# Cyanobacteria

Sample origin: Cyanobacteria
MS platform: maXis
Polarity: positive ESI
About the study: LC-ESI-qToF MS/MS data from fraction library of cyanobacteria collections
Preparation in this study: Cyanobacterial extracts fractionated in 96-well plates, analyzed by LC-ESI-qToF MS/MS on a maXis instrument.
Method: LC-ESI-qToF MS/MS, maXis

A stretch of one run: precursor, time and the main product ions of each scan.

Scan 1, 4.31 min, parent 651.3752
peak_mz;intensity
119.080;2.8
179.193;3.0
191.104;2.9
199.105;3.3
199.166;6.4
233.060;3.3
326.202;3.0
331.250;3.0
356.100;3.9
372.014;3.1
401.199;3.1
409.175;3.1
454.209;3.2
460.107;2.9
466.856;3.8
475.522;3.3
507.347;2.8
512.746;2.8
521.226;3.0
523.191;4.4
524.284;4.0
568.386;3.4
574.118;4.0
585.293;2.8
591.366;3.3
607.326;4.4
608.350;2.8
609.347;3.8
614.411;3.0
614.781;3.5
621.064;3.8
632.775;3.5
647.261;3.0
648.345;3.0
648.432;3.7
651.370;100.0

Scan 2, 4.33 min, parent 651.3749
peak_mz;intensity
145.112;3.2
163.111;3.0
189.041;2.7
198.976;3.0
219.175;3.0
219.202;3.9
227.188;2.7
233.070;4.9
276.119;2.9
277.092;2.7
304.175;3.3
321.120;2.7
326.195;3.2
339.910;2.7
348.199;8.8
372.226;3.5
427.077;2.8
435.185;2.9
436.823;2.7
453.204;5.3
458.870;2.7
484.207;3.2
486.106;4.2
513.161;2.8
546.820;3.8
560.136;2.7
564.691;3.1
578.150;2.7
589.446;2.8
603.215;3.2
607.337;4.1
608.398;2.9
647.434;3.2
648.366;3.7
648.432;3.3
651.371;100.0

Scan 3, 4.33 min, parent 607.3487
peak_mz;intensity
158.906;3.5
163.111;3.2
199.168;8.2
233.074;3.6
277.102;3.3
281.225;3.6
287.225;3.6
306.930;3.4
321.111;3.4
326.192;4.2
327.173;4.2
339.033;3.3
348.192;3.8
348.699;3.6
366.431;3.7
370.063;3.5
370.216;3.4
407.241;3.9
409.177;17.4
410.171;5.8
414.260;3.7
422.868;3.5
468.337;3.4
474.902;3.2
491.346;3.6
505.802;3.5
526.370;3.5
547.346;7.4
548.367;3.5
557.741;3.3
563.311;9.9
565.339;3.7
591.226;3.2
605.328;4.2
605.422;3.3
607.343;100.0

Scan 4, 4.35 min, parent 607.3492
peak_mz;intensity
139.008;2.3
168.943;2.2
174.111;2.1
184.080;2.4
199.167;3.4
233.067;2.1
240.104;2.5
277.096;2.2
277.142;2.6
294.055;2.1
317.962;3.6
321.218;2.3
325.197;3.4
326.179;3.1
326.689;2.3
331.262;3.8
347.140;2.0
353.012;2.0
365.143;5.5
407.262;2.9
409.178;4.2
410.173;3.1
411.284;2.0
437.083;2.6
480.274;2.6
497.249;2.1
507.496;2.2
522.186;2.7
551.236;2.4
563.312;4.7
564.317;2.0
590.442;2.1
592.339;2.0
605.285;2.3
605.397;2.1
607.344;100.0

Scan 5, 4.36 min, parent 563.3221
peak_mz;intensity
121.067;3.6
130.078;2.7
156.069;2.3
159.085;3.0
175.098;2.5
176.132;2.6
185.091;2.3
199.168;5.2
233.064;3.0
259.080;2.5
280.132;3.0
294.970;2.5
300.268;2.7
301.176;2.7
304.170;8.7
304.668;3.1
305.175;3.5
317.175;2.4
339.243;3.8
343.117;2.4
348.197;2.9
365.142;4.4
386.319;2.6
402.931;2.3
409.178;2.4
418.313;2.8
439.060;2.4
443.978;3.5
481.341;2.6
484.173;2.4
489.002;2.5
492.176;2.6
519.278;4.3
548.390;2.5
561.388;2.5
563.318;100.0

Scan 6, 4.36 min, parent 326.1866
peak_mz;intensity
109.099;4.9
111.121;5.4
127.036;4.1
132.060;4.7
137.058;4.4
139.053;5.3
145.016;7.9
152.053;10.2
161.067;6.8
163.020;4.1
174.075;6.6
174.146;4.1
175.071;4.2
177.105;4.4
193.121;4.3
196.085;8.0
197.094;4.7
199.167;14.8
205.088;6.1
206.034;4.6
220.125;5.0
227.104;6.4
233.069;7.7
235.201;4.6
238.135;5.3
260.129;5.0
265.102;4.2
277.097;7.5
278.180;4.2
303.118;5.7
303.285;4.7
304.112;4.7
317.154;5.5
321.143;4.7
324.144;4.6
326.184;100.0

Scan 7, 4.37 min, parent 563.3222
peak_mz;intensity
105.034;2.3
139.051;3.3
174.075;2.4
189.050;2.1
196.033;2.3
199.168;10.1
220.941;2.3
228.197;2.1
233.071;2.3
259.202;2.1
275.187;2.2
279.160;2.8
296.099;2.1
298.251;2.8
304.165;6.1
304.672;2.7
324.164;2.6
335.216;3.2
339.249;2.7
355.184;2.6
365.148;5.1
365.243;2.2
365.361;2.5
383.285;2.2
431.134;2.2
433.253;2.8
469.194;2.2
472.961;2.1
481.352;2.3
489.587;2.4
501.906;2.6
519.283;5.0
544.444;2.8
547.094;2.6
561.206;2.2
563.318;100.0

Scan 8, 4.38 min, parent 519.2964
peak_mz;intensity
115.919;5.3
163.109;3.6
165.125;3.9
169.124;3.7
183.080;4.1
197.099;3.8
199.166;3.3
220.146;4.3
258.891;3.5
279.090;4.2
282.158;9.9
291.189;8.3
293.720;3.3
298.282;3.0
299.276;4.0
303.886;3.3
304.164;4.7
309.204;3.3
322.121;3.0
323.655;3.3
369.310;6.0
373.225;4.7
375.181;4.0
405.216;3.8
406.166;3.9
424.687;3.6
430.370;3.2
449.902;3.1
455.313;4.1
475.258;4.3
476.265;3.1
476.826;3.7
491.401;3.9
507.482;4.8
517.045;4.0
519.292;100.0

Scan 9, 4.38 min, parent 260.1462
peak_mz;intensity
100.988;3.9
101.018;5.4
106.017;4.8
124.984;4.1
138.959;4.1
139.049;4.4
145.014;10.5
153.067;4.0
161.063;10.2
162.974;4.8
165.105;4.8
172.087;4.0
175.055;4.9
179.965;6.5
183.077;4.6
190.043;4.5
193.063;4.1
197.978;6.1
199.168;15.8
200.173;6.7
207.058;4.7
215.060;4.2
216.942;4.2
217.065;5.0
220.172;5.0
230.119;4.6
231.050;4.4
233.071;23.6
234.085;4.0
241.129;6.3
241.961;4.0
242.073;4.8
250.141;5.8
251.080;4.1
258.271;9.0
260.144;100.0

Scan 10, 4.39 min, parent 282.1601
peak_mz;intensity
101.016;3.7
116.963;3.2
121.099;3.0
125.023;4.5
130.043;4.3
139.048;8.1
145.015;7.9
152.055;4.1
155.145;3.5
157.992;3.1
160.052;3.9
161.061;13.9
163.030;3.5
183.077;15.5
183.117;3.3
185.075;3.1
187.109;3.8
189.039;8.1
190.046;4.3
195.054;6.8
196.081;3.3
199.169;6.0
200.168;3.1
205.090;15.1
207.172;3.6
209.180;3.2
210.962;3.8
216.892;3.2
233.069;11.2
238.122;3.1
247.169;3.1
251.102;3.1
261.125;3.4
277.095;9.9
278.097;6.6
282.158;100.0

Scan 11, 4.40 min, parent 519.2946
peak_mz;intensity
104.124;2.7
116.069;2.8
133.064;3.7
185.086;2.8
199.169;3.3
233.070;2.5
277.096;4.4
282.162;7.8
291.192;10.8
292.191;2.6
298.258;2.7
309.190;3.0
319.181;3.2
321.127;9.2
322.128;3.2
338.367;3.4
357.077;2.8
369.306;5.8
370.313;6.2
397.127;3.5
401.813;3.2
417.144;2.9
427.259;2.6
437.826;2.8
437.951;3.0
438.301;2.6
453.154;3.1
475.262;4.1
480.248;2.9
480.475;3.7
498.475;2.9
499.231;2.6
502.370;2.6
517.233;2.8
517.374;2.7
519.291;100.0

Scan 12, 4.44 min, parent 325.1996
peak_mz;intensity
109.120;4.3
127.037;2.6
149.095;2.9
155.103;2.8
162.124;3.6
169.119;3.0
184.976;3.9
194.154;2.9
199.130;2.9
200.177;3.5
201.158;3.0
218.198;3.0
227.173;2.8
237.150;3.8
263.918;3.5
280.135;2.9
282.124;4.6
285.280;6.8
287.195;2.9
294.280;2.7
298.237;3.6
305.213;3.1
314.660;3.5
323.177;1.9
323.229;2.7
325.198;100.0

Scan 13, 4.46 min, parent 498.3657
peak_mz;intensity
177.113;3.7
199.139;3.7
199.168;100.0
200.086;6.6
200.171;15.5
201.041;3.4
201.093;3.6
201.180;4.4
219.022;3.5
221.138;6.1
241.021;3.3
252.966;3.3
263.174;4.4
269.142;3.6
285.241;3.4
298.267;3.3
353.128;4.3
384.228;3.6
418.866;3.8
419.196;3.4
432.048;3.8
432.470;3.6
456.154;3.3
457.116;4.2
461.261;3.6
479.777;3.9
481.335;42.7
482.081;3.3
482.341;8.9
483.314;3.7
494.842;3.8
496.251;3.7
496.334;3.6
496.370;6.9
496.415;3.6
498.359;53.7

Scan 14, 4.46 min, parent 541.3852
peak_mz;intensity
158.972;2.1
173.099;2.2
199.166;12.5
200.171;2.0
201.175;2.2
224.097;2.2
244.112;1.9
250.912;1.9
258.088;1.9
287.228;1.9
288.876;1.7
291.147;2.1
313.126;1.9
316.194;2.0
317.203;1.8
323.111;2.0
337.828;1.8
343.264;1.8
349.260;1.8
364.297;1.9
383.203;2.1
387.223;1.8
391.299;2.1
426.319;1.9
430.366;2.4
446.211;2.4
465.206;1.9
467.467;1.7
497.306;1.8
498.491;2.0
501.349;1.9
515.243;1.9
516.823;2.3
521.258;1.7
525.359;3.2
541.382;100.0

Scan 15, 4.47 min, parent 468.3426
peak_mz;intensity
95.081;4.7
105.085;7.2
155.004;4.9
182.079;5.6
187.163;5.0
211.205;16.1
212.204;5.7
216.136;5.7
241.074;6.0
257.066;5.4
270.139;5.0
285.241;11.4
299.258;12.6
304.261;5.0
313.915;6.9
327.934;5.2
341.114;5.6
395.713;4.7
402.927;5.2
425.337;14.8
426.280;5.3
426.335;5.0
426.493;6.2
432.768;5.2
435.235;5.8
435.310;7.1
446.657;7.1
447.145;5.4
449.340;9.9
451.309;7.3
453.273;5.7
454.171;6.1
462.198;6.0
465.284;5.7
466.370;6.2
468.339;100.0

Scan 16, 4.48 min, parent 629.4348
peak_mz;intensity
105.069;8.2
149.092;7.3
172.142;6.4
193.107;8.2
197.203;9.2
199.168;26.1
200.179;7.5
217.103;7.1
220.931;5.9
276.059;8.5
276.201;8.5
332.153;8.9
362.218;10.3
380.283;7.7
387.180;7.0
395.206;6.4
408.326;6.4
457.184;7.0
478.844;7.5
506.460;6.8
522.054;6.4
525.401;6.1
533.305;8.0
549.830;6.1
553.266;8.5
554.123;7.7
558.418;8.0
571.251;7.7
576.309;6.6
584.369;6.3
588.253;7.0
626.323;6.4
627.006;6.1
627.370;5.9
627.415;6.4
629.433;100.0

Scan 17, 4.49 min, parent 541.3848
peak_mz;intensity
178.113;2.5
199.170;8.3
204.087;2.3
205.203;2.5
207.006;2.0
226.963;2.2
245.161;2.4
267.955;2.7
275.164;2.8
299.276;2.4
317.207;2.4
327.260;2.1
363.302;2.6
391.299;3.0
396.691;2.5
399.260;2.2
403.287;2.2
411.772;2.6
422.099;2.2
426.321;2.5
451.332;2.5
453.213;2.4
455.861;2.5
463.345;2.7
464.241;2.3
473.203;2.5
480.474;2.1
482.977;2.3
498.489;2.1
507.500;2.3
510.009;2.2
520.000;2.3
525.360;2.8
537.897;2.5
539.327;2.5
541.380;100.0

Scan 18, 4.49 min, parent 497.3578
peak_mz;intensity
70.031;4.6
150.129;5.1
173.076;4.6
195.004;4.1
198.182;5.8
199.168;39.2
200.084;5.6
213.165;4.9
217.021;5.4
242.999;4.4
244.208;4.1
270.135;4.1
283.101;4.8
285.250;4.1
289.161;4.4
290.157;5.4
305.220;5.5
345.173;4.2
353.165;5.3
374.179;4.7
383.187;6.9
385.130;4.5
386.342;4.1
414.191;4.1
418.247;6.0
441.306;4.3
442.750;6.1
446.363;5.1
455.309;4.7
459.267;4.5
481.340;13.5
482.339;5.2
494.254;4.3
495.237;9.7
495.296;5.4
497.355;100.0

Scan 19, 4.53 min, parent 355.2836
peak_mz;intensity
113.072;5.3
131.081;5.6
155.104;5.5
201.141;4.8
231.126;5.2
234.891;5.1
275.115;13.8
279.134;5.5
279.197;7.6
279.227;6.4
282.061;5.7
288.921;6.9
292.083;6.7
293.234;5.6
299.177;5.7
305.162;5.9
307.866;5.2
313.200;5.7
315.290;5.5
320.252;5.7
321.239;3.9
321.279;5.9
335.113;8.4
335.751;5.9
337.200;5.7
341.144;4.8
341.262;4.8
353.185;4.9
353.228;6.0
355.282;100.0

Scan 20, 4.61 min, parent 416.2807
peak_mz;intensity
146.056;6.9
151.072;7.5
151.148;6.2
159.042;6.6
201.132;6.6
224.058;6.2
244.105;6.4
268.221;5.9
268.252;6.9
278.994;7.2
281.132;7.2
286.140;10.6
288.925;6.4
295.107;6.2
299.238;7.2
300.917;6.9
302.255;5.9
305.081;6.6
305.165;9.6
339.188;7.4
339.246;5.9
340.189;7.2
341.052;6.4
342.200;8.0
357.141;5.9
369.883;6.7
374.996;11.4
375.320;7.9
377.204;10.3
380.256;6.4
397.008;5.9
399.308;7.7
411.841;6.9
413.291;9.3
414.318;12.3
416.279;100.0

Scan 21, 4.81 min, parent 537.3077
peak_mz;intensity
102.053;59.0
158.959;49.4
171.136;62.6
176.127;44.6
217.101;100.0
293.194;51.8
313.197;45.8
329.258;51.8
336.868;44.6
369.146;56.6
386.331;55.4
397.195;44.6
447.693;60.3
458.978;65.0
459.131;47.0
466.861;45.8
498.493;45.8
523.367;60.3

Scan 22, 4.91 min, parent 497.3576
peak_mz;intensity
146.092;8.5
153.171;8.0
157.123;7.3
158.962;8.7
166.998;8.2
171.134;8.5
173.081;8.7
199.180;10.5
200.168;6.9
246.178;7.3
253.188;7.8
292.195;9.5
315.197;9.3
315.232;8.2
319.096;7.3
349.171;7.3
352.695;8.7
361.230;7.3
377.246;7.8
395.155;8.5
414.046;7.5
415.132;6.9
419.303;9.1
433.239;8.2
454.180;8.7
459.127;9.5
463.166;8.0
476.194;8.4
478.348;8.0
480.342;7.6
482.239;7.3
483.302;7.8
487.041;8.2
494.378;7.8
495.335;18.0
497.354;100.0

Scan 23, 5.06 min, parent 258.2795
peak_mz;intensity
95.083;6.9
99.117;6.9
103.956;7.4
105.067;6.3
116.054;5.2
116.864;5.9
127.105;8.2
130.085;5.2
133.101;6.3
147.027;6.6
159.092;6.8
179.169;8.1
190.167;4.8
193.193;6.8
204.135;16.0
205.138;5.5
230.902;6.5
239.149;6.3
240.274;5.6
256.094;5.9
256.152;5.1
256.260;5.2
256.296;10.8
258.278;100.0

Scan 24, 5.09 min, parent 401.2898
peak_mz;intensity
109.099;6.9
134.997;7.2
135.048;11.2
163.114;7.7
171.115;5.2
199.029;5.2
219.052;5.3
219.170;6.9
232.126;5.9
237.119;6.1
301.100;5.6
315.656;7.1
322.918;6.5
338.260;5.3
340.942;8.1
399.197;5.2
399.307;7.2
401.285;100.0

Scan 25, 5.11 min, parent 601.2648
peak_mz;intensity
93.067;7.4
133.087;5.8
142.164;5.3
177.166;5.8
218.107;6.5
264.170;5.3
266.254;5.3
270.978;10.8
345.022;5.5
351.182;6.5
374.191;7.0
421.138;7.7
424.129;7.3
470.061;5.6
472.269;5.9
513.174;5.9
514.054;7.9
519.978;6.4
520.377;5.8
522.218;5.8
535.219;5.9
543.340;5.3
546.271;6.2
554.925;5.8
556.914;6.8
559.190;6.8
575.769;5.8
582.256;5.6
585.674;5.5
586.194;6.5
597.315;8.0
598.240;11.1
598.395;5.8
598.439;5.5
599.370;5.8
601.257;100.0

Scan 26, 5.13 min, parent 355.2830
peak_mz;intensity
131.081;6.0
133.101;5.7
137.089;7.0
139.147;6.3
220.040;5.8
226.951;5.0
246.221;6.1
249.087;5.4
257.216;6.0
275.210;5.3
277.135;6.7
278.243;5.3
282.151;5.7
288.920;10.0
293.199;5.1
296.301;6.7
300.116;5.7
314.183;5.0
314.875;6.8
317.196;5.8
332.195;4.4
353.113;5.0
353.230;10.1
355.283;100.0

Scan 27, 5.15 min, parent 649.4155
peak_mz;intensity
163.060;4.8
198.182;5.8
205.982;5.3
206.989;5.5
213.185;5.5
219.175;5.0
264.047;5.9
290.971;6.9
298.952;7.0
307.956;5.8
339.957;4.7
357.148;4.8
378.821;4.7
385.193;7.2
394.202;4.9
400.171;4.9
413.276;5.8
452.337;4.8
477.295;5.4
482.851;6.1
501.251;5.8
511.922;6.5
549.224;6.4
568.381;5.0
574.509;6.2
574.762;5.1
576.075;5.1
577.318;5.9
582.259;6.2
583.229;4.8
590.152;6.7
595.244;5.8
601.145;4.8
611.203;9.2
629.231;4.8
649.412;100.0

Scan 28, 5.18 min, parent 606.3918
peak_mz;intensity
111.084;24.0
121.102;18.4
188.153;16.9
196.996;21.4
214.180;16.5
227.095;15.0
264.872;17.2
265.157;14.6
270.993;18.0
272.996;13.9
328.226;19.1
375.179;16.1
375.212;18.7
391.185;15.0
419.221;15.4
420.212;18.7
434.820;15.4
442.335;19.9
453.862;13.9
469.061;19.1
528.225;13.5
556.773;18.0
562.348;15.0
564.469;17.6
567.054;16.9
579.213;15.4
587.414;18.7
587.983;15.4
589.417;13.9
603.193;18.0
603.257;13.9
603.414;22.8
606.390;100.0

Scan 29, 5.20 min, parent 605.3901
peak_mz;intensity
127.049;4.5
134.005;4.3
134.094;3.5
136.928;3.7
178.033;3.6
182.103;4.5
214.177;5.1
219.084;3.5
240.891;4.2
242.215;3.6
248.940;4.4
269.204;3.7
287.265;4.4
327.289;3.7
337.094;4.6
357.152;3.9
360.206;4.4
415.720;4.1
419.237;3.8
426.329;3.6
441.298;3.6
456.274;4.4
461.368;4.4
477.052;3.8
497.129;3.6
524.385;4.1
527.077;3.7
543.892;3.7
548.273;4.1
578.404;4.2
586.806;3.9
602.262;9.8
602.409;7.8
603.271;8.2
603.410;5.4
605.386;100.0

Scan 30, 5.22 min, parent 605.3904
peak_mz;intensity
136.930;3.8
144.083;4.6
190.096;3.9
226.214;4.5
228.203;3.8
240.077;4.7
282.154;4.5
305.200;3.9
307.143;4.5
321.179;4.0
334.850;4.0
337.171;4.0
343.268;3.9
350.888;5.1
366.336;5.0
367.198;4.1
390.300;3.8
403.163;4.0
405.224;3.9
437.002;4.1
444.318;4.0
458.257;4.0
493.139;4.2
531.758;4.9
540.435;4.0
549.238;4.8
551.264;4.0
556.863;3.8
561.419;4.5
588.389;4.2
590.384;4.7
602.304;10.3
602.417;12.7
603.255;3.8
603.364;6.2
605.387;100.0

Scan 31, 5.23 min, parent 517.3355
peak_mz;intensity
114.090;7.7
210.136;11.1
218.104;6.7
234.942;7.4
242.212;7.7
243.214;6.2
263.216;7.9
277.119;6.5
278.243;6.9
286.119;7.7
293.176;4.4
301.753;6.3
313.263;6.5
314.060;7.7
316.073;7.4
319.220;6.9
331.182;6.7
333.144;6.9
342.082;6.7
349.260;8.8
352.164;6.3
358.150;7.4
383.153;11.1
392.938;11.1
441.290;6.3
443.152;7.2
455.008;6.5
474.066;8.3
483.214;7.7
483.328;7.6
513.860;6.2
514.358;16.4
515.255;6.2
515.360;11.1
515.472;7.2
517.336;100.0

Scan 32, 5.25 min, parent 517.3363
peak_mz;intensity
141.100;4.1
156.955;4.6
174.030;5.0
207.092;4.9
214.187;9.3
235.947;5.1
242.215;4.9
286.126;5.4
321.921;4.2
330.263;4.2
345.384;4.3
357.164;4.8
367.674;4.7
384.112;4.3
385.232;4.6
389.380;4.2
403.055;5.9
409.341;4.8
409.703;4.3
422.308;4.4
430.119;4.5
444.037;4.7
458.474;7.7
485.663;5.3
498.501;4.5
498.817;6.0
502.348;4.2
503.174;4.3
505.816;6.1
514.203;4.6
514.371;27.2
514.772;4.2
515.140;4.5
515.225;7.5
515.368;13.7
517.333;100.0

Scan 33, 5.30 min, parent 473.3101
peak_mz;intensity
107.080;7.8
129.983;7.2
140.067;7.4
153.043;6.9
161.140;6.0
170.935;7.1
175.132;6.2
211.026;7.1
214.178;9.8
227.200;7.8
230.129;6.5
231.084;6.5
252.998;8.0
255.231;7.2
270.971;9.9
301.245;14.0
310.213;6.0
320.181;6.5
335.186;7.7
387.160;6.6
411.357;6.6
417.235;6.2
419.115;6.2
430.157;6.6
430.887;6.2
432.214;6.6
440.199;6.2
443.676;6.8
457.308;6.2
465.366;9.2
470.157;7.1
470.341;55.4
470.424;8.3
471.279;7.8
471.341;23.5
473.309;100.0

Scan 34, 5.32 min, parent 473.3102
peak_mz;intensity
95.089;4.0
135.993;4.4
157.103;4.3
178.026;4.3
205.158;4.0
224.911;4.9
227.105;5.7
227.201;5.6
235.162;4.1
239.144;6.8
257.913;4.6
259.962;7.0
261.141;4.0
277.228;5.1
296.206;4.0
303.138;4.2
309.187;5.6
317.945;4.2
338.232;5.5
372.138;5.8
381.118;4.9
388.188;4.4
395.262;4.7
403.352;5.5
404.972;4.3
411.172;4.7
421.205;4.8
433.121;4.4
434.190;6.0
450.219;4.2
455.671;4.4
459.281;8.6
470.344;11.1
471.232;4.2
471.331;17.4
473.306;100.0

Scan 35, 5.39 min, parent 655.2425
peak_mz;intensity
203.141;4.5
206.136;4.4
206.998;4.9
263.036;6.0
294.219;4.8
309.288;4.3
319.174;4.3
386.319;4.6
435.377;4.7
437.289;4.3
450.248;4.8
470.739;5.0
495.227;6.3
505.046;4.5
510.219;8.5
521.308;5.9
523.194;8.2
525.210;6.9
527.219;8.5
535.200;5.4
539.234;16.8
540.234;13.3
551.229;8.0
553.204;15.6
555.220;4.8
568.227;23.4
569.227;7.2
574.425;4.4
577.131;5.0
580.198;6.0
598.132;4.4
611.246;8.1
612.210;4.6
637.260;4.5
653.266;5.6
655.236;100.0

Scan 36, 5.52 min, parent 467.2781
peak_mz;intensity
98.984;66.3
151.151;48.2
155.007;100.0
169.015;57.8
177.113;50.6
211.046;57.8
219.170;44.6
225.153;57.8
227.068;56.6
231.126;44.6
233.182;54.2
239.230;42.2
254.245;44.6
288.907;54.2
309.159;60.3
313.211;47.0
313.273;94.0
329.262;66.3
330.288;45.8
337.101;48.2
382.187;48.2
385.150;49.4
421.212;44.6
427.292;54.2
429.248;49.4
449.363;49.4
460.194;59.0
461.257;60.3
464.237;55.4
464.320;56.6
464.774;60.3
465.240;36.1
465.310;56.6

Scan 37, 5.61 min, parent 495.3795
peak_mz;intensity
129.052;9.1
131.085;5.9
140.142;7.6
170.154;7.0
174.088;7.6
177.108;5.3
192.942;7.3
213.072;8.4
220.119;7.0
269.175;5.6
339.283;8.4
341.162;8.2
350.329;8.4
352.030;6.7
359.142;7.0
366.199;7.8
377.196;5.9
403.123;7.9
411.042;7.2
417.142;5.5
420.114;5.3
437.131;7.3
439.782;5.9
442.193;5.6
455.276;5.5
478.362;5.3
493.276;5.8
495.378;100.0

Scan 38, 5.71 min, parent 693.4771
peak_mz;intensity
129.013;9.8
159.060;11.3
161.097;6.6
212.068;9.0
297.187;8.5
311.248;7.4
321.229;6.9
343.232;9.0
344.226;6.2
352.904;6.4
361.238;6.6
371.165;6.7
377.223;6.7
401.962;8.0
405.192;8.2
421.196;7.6
443.165;7.1
453.202;9.0
485.076;8.2
503.268;6.2
509.262;7.1
516.250;6.4
521.259;6.6
576.415;7.3
583.216;7.4
587.024;6.6
590.748;7.4
593.193;6.9
615.074;7.6
646.336;6.2
690.353;10.8
690.422;14.4
691.369;8.3
691.453;15.8
691.547;8.9
693.475;100.0

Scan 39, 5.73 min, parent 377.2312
peak_mz;intensity
141.070;5.5
158.992;5.3
162.132;6.3
166.091;6.7
181.087;5.8
197.080;6.3
221.131;4.6
225.102;4.8
245.230;5.3
257.140;6.9
283.108;6.2
296.192;5.8
301.176;6.1
319.199;3.8
320.199;5.0
337.199;5.7
338.199;5.0
355.215;10.2
356.187;4.9
363.269;5.5
375.252;10.8
377.226;100.0

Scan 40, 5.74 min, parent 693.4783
peak_mz;intensity
141.060;7.5
145.066;5.1
158.959;5.8
164.921;5.7
183.166;5.7
185.075;5.7
227.201;6.4
257.124;8.1
273.266;5.2
276.142;7.5
341.210;6.1
343.221;5.5
368.259;5.0
377.231;5.0
395.884;5.2
396.169;5.0
399.200;5.9
413.006;5.2
431.180;6.4
440.170;5.2
528.370;5.7
611.387;5.9
628.478;5.0
659.901;5.5
661.416;5.2
662.424;7.4
675.381;5.8
676.151;5.1
677.438;6.7
689.517;5.7
690.406;5.1
691.445;6.2
693.476;100.0
